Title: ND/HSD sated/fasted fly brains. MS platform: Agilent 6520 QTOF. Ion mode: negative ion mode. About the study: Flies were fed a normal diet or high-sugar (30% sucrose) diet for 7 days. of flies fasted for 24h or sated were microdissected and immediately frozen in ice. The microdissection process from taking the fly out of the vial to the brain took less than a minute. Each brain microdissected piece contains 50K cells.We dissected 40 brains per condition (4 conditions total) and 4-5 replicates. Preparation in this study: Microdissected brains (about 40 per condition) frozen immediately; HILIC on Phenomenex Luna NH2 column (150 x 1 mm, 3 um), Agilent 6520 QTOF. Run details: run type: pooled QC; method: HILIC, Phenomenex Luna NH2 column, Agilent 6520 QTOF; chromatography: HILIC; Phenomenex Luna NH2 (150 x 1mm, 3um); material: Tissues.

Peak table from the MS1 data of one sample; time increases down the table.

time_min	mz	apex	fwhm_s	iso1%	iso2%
28.33	130.053	8.6e2	17	-	-
28.33	305.045	8.0e2	6	-	-
28.34	352.857	2.2e3	167	-	-
28.34	285.047	1.8e3	47	-	-
28.34	403.553	8.6e2	10	-	-
28.34	473.845	8.3e2	31	-	-
28.34	293.996	7.2e2	16	-	-
28.36	270.881	1.7e3	47	-	-
28.36	195.035	1.5e3	33	-	-
28.36	709.465	1.3e3	17	-	-
28.36	314.961	1.0e3	15	-	-
28.36	338.070	7.6e2	13	-	-
28.36	562.277	7.6e2	23	-	-
28.36	430.835	7.5e2	7	-	-
28.36	459.180	7.1e2	10	-	-
28.38	235.103	7.0e2	9	-	-
28.39	725.491	2.0e3	47	-	-
28.39	403.558	1.3e3	17	-	-
28.39	338.982	1.0e3	8	-	-
28.39	392.854	9.2e2	14	-	-
28.39	137.027	9.0e2	14	-	-
28.41	233.924	1.7e3	91	-	-
28.41	273.883	1.4e3	53	-	-
28.41	176.937	1.4e3	13	-	-
28.41	378.046	1.1e3	10	-	-
28.41	152.930	1.1e3	66	-	-
28.41	257.923	1.1e3	18	-	-
28.41	158.092	9.0e2	15	-	-
28.41	410.872	8.8e2	11	-	-
28.41	984.002	7.9e2	50	-	-
28.41	712.990	7.0e2	11	-	-
28.43	299.185	1.0e3	34	-	-
28.43	335.056	8.6e2	12	-	-
28.43	311.897	7.5e2	16	-	-
28.44	338.894	2.4e3	171	-	-
28.44	561.272	1.8e3	35	-	-
28.44	270.938	1.6e3	63	-	-
28.44	725.994	8.1e2	26	-	-
28.44	172.106	7.6e2	22	-	-
28.44	117.011	7.5e2	8	-	-
28.44	345.150	7.3e2	19	-	-
28.46	116.961	1.0e3	84	-	-
28.46	338.065	8.5e2	8	-	-
28.46	419.009	8.4e2	32	-	-
28.46	242.873	8.0e2	9	-	-
28.46	212.916	7.5e2	5	-	-
28.46	199.164	7.5e2	16	-	-
28.48	259.921	9.3e2	11	-	-
28.48	214.913	8.7e2	8	-	-
28.48	449.196	8.6e2	11	-	-
28.48	374.853	8.3e2	53	-	-
28.49	331.140	1.4e3	51	-	-
28.49	354.853	1.3e3	54	-	-
28.49	312.977	1.3e3	13	-	-
28.49	270.171	8.7e2	63	-	-
28.49	436.120	8.7e2	26	-	-
28.49	311.902	7.5e2	10	-	-
28.49	159.894	7.4e2	18	-	-
28.49	371.866	6.9e2	73	-	-
28.51	408.879	2.1e3	133	-	-
28.51	314.889	1.6e3	44	-	-
28.51	240.869	1.3e3	29	-	-
28.51	254.919	1.1e3	16	-	-
28.51	275.102	9.9e2	11	-	-
28.51	257.926	9.6e2	14	-	-
28.51	173.112	8.9e2	20	-	-
28.51	709.961	7.3e2	5	-	-
28.51	373.858	7.2e2	59	-	-
28.51	335.061	7.0e2	9	-	-
28.53	285.046	1.7e3	10	-	-
28.53	426.884	1.6e3	90	-	-
28.53	150.936	1.5e3	100	-	-
28.53	467.232	1.4e3	26	-	-
28.53	450.833	9.7e2	60	-	-
28.53	546.282	9.6e2	8	-	-
28.53	247.044	9.2e2	17	-	-
28.54	293.891	1.5e3	72	-	-
28.54	253.016	1.4e3	30	-	-
28.54	186.977	1.3e3	6	-	-
28.54	742.068	9.6e2	19	-	-
28.54	366.925	9.5e2	12	-	-
28.54	171.008	9.1e2	23	-	-
28.54	388.830	8.5e2	5	-	-
28.54	935.471	8.2e2	35	-	-
28.54	338.071	7.9e2	16	-	-
28.56	175.950	8.5e2	23	-	-
28.58	235.181	1.9e3	90	-	-
28.58	198.956	7.5e2	44	-	-
28.59	468.242	2.1e3	15	-	-
28.59	983.997	1.3e3	108	-	-
28.59	115.076	1.0e3	55	-	-
28.59	259.024	9.9e2	8	-	-
28.61	293.173	1.1e3	24	-	-
28.61	585.327	9.8e2	51	-	-
28.61	416.871	9.5e2	9	-	-
28.61	467.733	9.1e2	28	-	-
28.61	497.175	8.2e2	13	-	-
28.61	350.898	8.2e2	6	-	-
28.61	136.987	8.2e2	15	-	-
28.61	378.991	7.3e2	20	-	-
28.63	184.991	1.6e3	8	-	-
28.63	177.039	1.3e3	31	-	-
28.63	468.843	1.1e3	53	-	-
28.64	331.137	1.5e3	8	-	-
28.64	312.977	1.1e3	18	-	-
28.64	440.873	8.8e2	39	-	-
28.64	563.283	7.8e2	16	-	-
28.64	366.931	7.6e2	8	-	-
28.66	438.294	2.1e3	40	29	-
28.66	271.078	7.2e2	10	-	-
28.66	171.004	7.2e2	6	-	-
28.68	285.098	2.0e3	83	-	-
28.68	288.947	1.6e3	7	-	-
28.68	270.935	1.3e3	15	-	-
28.68	229.012	1.3e3	43	-	-
28.68	253.919	1.1e3	7	-	-
28.68	112.984	9.8e2	51	-	-
28.68	176.939	9.0e2	14	-	-
28.68	169.089	8.8e2	6	-	-
28.69	395.864	1.4e3	11	-	-
28.69	412.824	9.9e2	7	-	-
28.69	236.912	8.7e2	7	-	-
28.69	432.832	7.6e2	10	-	-
28.69	192.022	7.0e2	25	-	-
28.71	414.875	1.9e3	113	-	-
28.71	212.911	7.4e2	17	-	-
28.73	195.033	1.5e3	28	-	-
28.73	158.089	1.1e3	21	-	-
28.73	938.486	9.2e2	53	-	-
28.74	184.988	1.8e3	31	-	-
28.74	359.173	1.1e3	52	-	-
28.74	196.993	8.1e2	12	-	-
28.74	244.954	7.3e2	14	-	-
28.74	459.185	7.1e2	16	-	-
28.76	711.482	1.9e3	9	66	-
28.76	210.922	1.9e3	6	-	-
28.76	285.047	1.7e3	68	-	-
28.76	96.964	1.3e3	87	-	-
28.76	997.014	1.1e3	75	-	-
28.76	311.904	9.7e2	49	-	-
28.78	937.483	1.4e3	41	-	-
28.78	265.046	7.8e2	11	-	-
28.79	241.216	7.9e2	26	-	-
28.81	271.156	1.1e3	38	-	-
28.81	366.931	1.0e3	8	-	-
28.81	237.080	8.4e2	12	-	-
28.83	534.808	1.2e3	45	-	-
28.83	291.093	7.2e2	6	-	-
28.84	468.238	2.7e3	56	47	-
28.84	451.291	1.9e3	13	-	-
28.84	398.861	1.8e3	285	-	-
28.84	313.893	1.2e3	19	-	-
28.84	479.493	8.5e2	25	-	-
28.86	348.905	2.2e3	46	-	-
28.86	259.026	1.3e3	8	-	-
28.86	386.032	1.2e3	77	-	-
28.86	177.040	1.1e3	25	-	-
28.86	236.992	1.1e3	8	-	-
28.86	318.887	8.3e2	33	-	-
28.88	291.032	1.1e3	27	-	-
28.88	359.168	9.8e2	8	-	-
28.88	338.067	7.2e2	25	-	-
28.88	436.112	7.0e2	11	-	-
28.89	270.882	1.7e3	63	-	-
28.89	438.290	1.3e3	16	-	-
28.89	468.742	1.3e3	46	44	-
28.89	120.038	1.0e3	46	-	-
28.89	430.839	8.4e2	29	-	-
28.89	477.830	7.0e2	12	-	-
28.91	335.904	2.4e3	8	-	-
28.91	343.997	1.2e3	30	-	-
28.91	374.858	9.5e2	20	-	-
28.91	185.115	9.4e2	11	-	-
28.91	295.881	7.0e2	16	-	-
28.93	475.841	1.9e3	87	-	-
28.93	288.935	1.3e3	11	-	-
28.93	273.882	9.6e2	30	-	-
28.93	166.970	9.3e2	26	-	-
28.93	254.918	8.8e2	27	-	-
28.93	138.932	7.2e2	9	-	-
28.93	449.205	7.2e2	8	-	-
28.94	293.176	1.0e3	84	-	-
28.94	435.305	8.4e2	45	-	-
28.96	294.992	1.4e3	20	-	-
28.96	236.988	1.2e3	13	-	-
28.96	227.199	8.2e2	23	-	-
28.96	465.296	8.0e2	18	-	-
28.98	197.038	1.8e3	30	-	-
28.98	518.847	9.0e2	54	-	-
28.98	117.010	8.9e2	10	-	-
28.98	152.932	7.9e2	18	-	-
28.98	311.898	7.7e2	12	-	-
28.98	209.061	7.4e2	12	-	-
28.99	209.065	9.6e2	82	-	-
28.99	345.009	8.8e2	29	-	-
28.99	238.869	8.7e2	37	-	-
28.99	129.018	8.2e2	40	-	-
29.01	210.926	2.4e3	88	-	-
29.01	435.313	7.0e2	12	-	-
29.03	259.030	1.7e3	22	-	-
